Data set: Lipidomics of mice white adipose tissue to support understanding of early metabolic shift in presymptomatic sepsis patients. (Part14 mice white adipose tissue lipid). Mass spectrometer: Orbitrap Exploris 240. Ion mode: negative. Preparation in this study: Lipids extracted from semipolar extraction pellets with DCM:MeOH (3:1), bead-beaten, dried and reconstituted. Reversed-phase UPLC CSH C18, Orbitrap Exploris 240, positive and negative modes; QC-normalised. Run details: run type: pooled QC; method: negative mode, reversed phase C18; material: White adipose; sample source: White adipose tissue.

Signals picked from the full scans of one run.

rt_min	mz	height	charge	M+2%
3.81	645.130	1.4e6	1	57
3.81	717.125	7.1e5	1	-
3.81	1346.244	4.6e5	1	-
3.81	657.160	3.8e5	1	-
3.81	728.121	3.0e5	-	-
3.82	744.047	1.4e6	1	65
3.82	754.076	1.2e6	-	-
3.82	814.032	7.9e5	-	-
3.82	756.076	4.9e5	-	-
3.82	817.072	2.8e5	-	-
3.83	734.018	5.3e5	-	-
3.83	737.016	3.9e5	-	-
3.87	505.051	1.1e6	1	30
3.87	731.066	6.6e5	1	59
3.87	667.141	6.4e5	1	43
3.87	642.107	4.5e5	-	-
3.87	643.105	3.4e5	1	-
3.88	721.126	2.2e6	1	79
3.88	748.146	1.3e6	1	48
3.88	685.151	7.3e5	1	49
3.88	641.107	6.6e5	-	-
3.88	821.116	4.5e5	-	-
3.88	822.116	4.0e5	-	-
3.88	823.115	3.8e5	1	23
3.88	797.046	3.2e5	1	75
3.88	772.043	3.1e5	1	-
3.88	782.072	2.9e5	-	-
3.90	793.985	4.6e5	1	-
3.90	935.108	4.0e5	1	58
3.91	804.014	7.2e5	1	63
3.91	795.982	5.5e5	1	44
3.91	706.097	3.1e5	-	-
3.93	815.036	3.1e5	-	-
3.95	831.093	1.6e6	1	47
3.95	839.990	9.3e5	1	101
3.95	831.959	4.8e5	1	51
3.95	705.097	4.0e5	-	-
3.96	783.114	9.8e5	1	42
3.96	850.017	7.0e5	1	83
3.97	736.016	5.7e5	-	-
3.97	735.019	3.1e5	-	-
3.98	707.095	3.5e5	-	-
3.99	570.153	6.4e5	1	93
3.99	580.181	6.1e5	1	64
4.00	579.070	6.0e5	1	-
4.00	669.119	5.3e5	-	-
4.00	875.142	3.3e5	1	57
4.01	448.065	4.8e5	-	-
4.01	797.125	4.6e5	1	-
4.01	412.192	3.7e5	1	-
4.01	1056.331	3.2e5	1	86
4.01	225.008	3.0e5	-	-
4.03	444.106	2.3e6	1	83
4.03	743.139	1.5e6	-	-
4.03	744.138	1.5e6	1	37
4.03	373.045	8.4e5	-	-
4.03	454.134	6.5e5	1	67
4.03	203.087	6.0e5	-	-
4.03	448.099	5.2e5	1	-
4.03	235.926	4.7e5	-	-
4.03	383.189	4.5e5	-	-
4.03	249.978	4.0e5	-	-
4.03	402.163	2.9e5	1	27
4.03	372.901	2.8e5	-	-
4.03	221.889	2.8e5	-	-
4.04	821.115	2.5e6	1	62
4.04	202.079	1.9e6	1	-
4.04	849.110	1.4e6	1	56
4.04	711.148	4.8e5	1	91
4.04	523.059	4.8e5	1	38
4.04	1371.308	2.9e5	1	-
4.05	748.146	3.0e6	1	47
4.05	242.943	5.0e5	-	-
4.05	663.089	3.3e5	1	31
4.05	920.033	3.1e5	1	48
4.06	755.115	1.8e6	1	49
4.06	725.122	1.8e6	1	-
4.07	935.107	4.7e5	-	-
4.09	731.154	2.7e6	1	51
4.09	922.077	9.4e5	1	94
4.09	645.131	6.7e5	1	-
4.09	932.106	4.2e5	1	70
4.09	903.152	4.2e5	1	76
4.09	535.098	4.2e5	1	-
4.09	869.165	3.3e5	-	-
4.09	871.164	3.1e5	1	46
4.09	870.166	3.0e5	-	-
4.10	445.084	1.4e6	1	23
4.10	947.182	5.4e5	1	77
4.10	470.121	5.1e5	1	106
4.10	1082.348	3.8e5	1	95
4.10	548.171	3.5e5	-	-
4.10	357.014	3.3e5	-	-
4.10	546.174	3.2e5	1	-
4.10	510.197	2.9e5	-	-
4.11	828.094	3.0e6	1	56
4.11	461.116	1.7e6	1	23
4.11	719.149	1.7e6	1	63
4.11	593.122	1.6e6	1	-
4.11	371.066	1.3e6	1	20
4.11	299.043	9.1e5	1	-
4.11	611.133	5.0e5	1	40
4.11	299.027	4.1e5	-	-
4.11	868.048	3.1e5	-	-
4.11	869.049	2.9e5	1	47
4.11	508.122	2.8e5	-	-
4.12	811.034	2.0e6	-	-
4.12	224.027	1.5e6	1	-
4.12	298.047	1.4e6	-	-
4.12	669.118	1.2e6	1	43
4.12	225.025	1.1e6	-	-
4.13	808.036	3.0e6	-	-
4.13	655.068	1.8e6	1	50
4.13	723.147	6.6e5	1	-
4.13	1350.249	3.8e5	1	-
4.15	859.111	8.1e5	1	59
4.15	781.094	5.0e5	-	-
4.15	783.092	4.8e5	1	-
4.15	846.032	4.1e5	1	-
4.15	782.094	4.1e5	-	-
4.15	1360.277	3.7e5	1	-
4.15	791.124	3.4e5	1	56
4.15	782.161	2.8e5	-	-
4.16	768.109	2.3e6	1	41
4.16	667.194	8.5e5	1	37
4.16	834.005	7.1e5	1	89
4.16	731.178	6.4e5	-	-
4.16	1300.292	5.8e5	1	93
4.16	711.161	5.5e5	1	-
4.16	815.082	4.3e5	-	-
4.16	783.161	2.9e5	1	33
4.17	1290.264	7.1e5	1	-
4.17	647.129	4.2e5	-	-
4.17	772.135	4.2e5	-	-
4.17	755.079	4.0e5	-	-
4.17	773.136	3.3e5	-	-
4.17	774.131	3.1e5	1	-
4.18	803.105	2.8e6	1	68
4.18	752.047	1.9e6	1	13
4.18	756.080	5.0e5	1	-
4.18	798.034	3.4e5	1	72
4.19	744.048	1.5e6	1	78
4.19	738.022	1.4e6	1	108
4.19	742.018	8.2e5	1	-
4.20	713.148	7.4e5	1	41
4.20	727.120	5.5e5	-	-
4.21	734.019	1.0e6	1	105
4.22	207.837	3.6e5	-	-
4.23	654.302	2.8e5	1	-
4.24	579.070	5.6e5	1	46
4.24	894.063	4.2e5	1	86
4.24	804.014	3.6e5	1	73
4.24	688.434	3.3e5	1	-
4.24	884.035	2.9e5	1	95
4.25	828.095	1.7e6	1	49
4.25	669.120	8.4e5	1	49
4.25	719.149	7.8e5	1	73
4.25	846.012	4.3e5	1	58
4.25	873.163	3.7e5	1	-
4.25	746.167	2.9e5	1	37
4.26	371.066	6.3e5	1	-
4.26	596.102	4.8e5	-	-
4.26	597.102	3.2e5	-	-
4.26	731.159	3.1e5	-	-
4.29	219.845	5.0e5	-	-
4.30	834.006	2.1e6	1	83
4.30	815.081	1.2e6	1	60
4.30	844.035	1.1e6	1	62
4.30	781.094	6.5e5	1	71
4.30	859.113	6.2e5	1	52
4.30	871.979	2.8e5	1	53
4.31	655.067	9.3e5	1	47
4.31	785.090	3.7e5	1	50
4.32	715.126	4.8e5	1	-
4.32	879.140	3.4e5	-	-
4.32	727.107	3.0e5	-	-
4.34	934.066	1.2e6	1	52
4.34	941.087	5.1e5	-	-
4.34	909.971	3.6e5	-	-
4.35	907.975	1.1e6	-	-
4.35	949.119	3.3e5	1	42
4.35	974.023	3.2e5	1	99
4.36	849.111	1.5e6	1	63
4.36	731.066	1.5e6	1	59
4.36	461.116	1.5e6	1	25
4.36	938.092	7.6e5	1	-
4.36	507.121	6.1e5	1	38
4.36	793.141	4.6e5	-	-
4.36	975.967	3.7e5	1	46
4.37	940.089	8.7e5	-	-
4.37	779.115	7.0e5	1	74
4.37	930.057	5.8e5	1	63
4.37	431.032	4.1e5	1	26
4.37	787.147	4.0e5	-	-
4.37	879.040	3.0e5	-	-
4.37	880.040	2.9e5	-	-
4.38	905.978	1.8e6	1	-
4.38	903.980	1.3e6	1	-
4.38	871.007	6.6e5	1	-
4.38	908.975	5.9e5	-	-
